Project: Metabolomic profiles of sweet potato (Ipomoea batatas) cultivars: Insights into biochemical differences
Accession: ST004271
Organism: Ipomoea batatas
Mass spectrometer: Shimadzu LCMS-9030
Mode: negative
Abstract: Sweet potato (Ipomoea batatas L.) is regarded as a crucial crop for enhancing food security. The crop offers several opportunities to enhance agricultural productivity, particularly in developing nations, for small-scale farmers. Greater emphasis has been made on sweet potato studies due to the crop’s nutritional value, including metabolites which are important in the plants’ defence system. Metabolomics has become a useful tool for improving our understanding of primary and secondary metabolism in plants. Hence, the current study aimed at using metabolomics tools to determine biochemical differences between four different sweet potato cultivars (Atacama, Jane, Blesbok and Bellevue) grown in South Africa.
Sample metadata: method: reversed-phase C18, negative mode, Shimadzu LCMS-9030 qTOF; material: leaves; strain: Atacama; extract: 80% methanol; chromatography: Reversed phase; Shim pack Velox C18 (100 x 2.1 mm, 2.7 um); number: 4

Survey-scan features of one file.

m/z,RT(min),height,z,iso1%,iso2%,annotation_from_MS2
885.2118,3.58,7.3e3,-,-,-,
469.0467,3.58,4.9e3,1,22,-,
465.1446,3.59,1.1e4,1,25,-,
292.0830,3.59,8.3e3,1,22,-,C14H14NO6-
406.1660,3.59,6.3e3,-,-,-,
337.0936,3.60,4.9e3,1,21,-,
273.0077,3.61,8.3e3,-,-,-,
323.0411,3.61,8.1e3,1,19,-,
434.1046,3.62,4.5e3,-,-,-,
533.1275,3.62,3.7e4,1,24,7,
705.1685,3.62,8.4e3,1,36,-,
297.0653,3.62,6.0e3,1,12,-,
769.2068,3.63,4.5e3,1,45,-,
531.1155,3.64,2.1e5,1,28,-,C25H23O13-
869.2157,3.64,1.5e4,1,45,-,
925.2261,3.64,4.6e3,1,53,-,
341.0913,3.65,1.3e4,1,16,-,
239.0597,3.65,1.2e4,1,12,8,
775.3411,3.65,7.9e3,1,39,15,
455.1545,3.65,7.6e3,1,23,-,C19H28NaO11-
643.0448,3.65,5.6e3,1,38,21,
487.1261,3.65,5.5e3,1,30,-,
387.1666,3.66,2.5e5,1,20,4,
797.3235,3.66,4.9e3,1,46,17,
771.1950,3.67,2.1e4,1,40,-,
307.0835,3.67,4.6e3,-,-,-,
371.0988,3.68,1.9e4,1,21,-,
367.1040,3.69,2.5e4,1,19,-,
553.0991,3.69,6.5e3,1,33,-,C25H22NaO13-
369.0832,3.69,5.1e3,1,20,-,
365.0519,3.70,5.8e3,1,21,-,
469.0821,3.70,5.2e3,1,26,18,
595.0778,3.70,1.5e4,1,30,15,C25H23O15S-
521.1311,3.70,5.9e3,1,41,-,
993.2540,3.71,6.4e3,1,55,31,
385.1148,3.71,7.9e3,1,22,-,
563.1412,3.71,4.9e3,-,-,-,
625.1425,3.72,2.7e5,1,30,8,
820.1901,3.72,6.3e3,-,-,-,
979.2351,3.72,5.9e3,1,54,-,
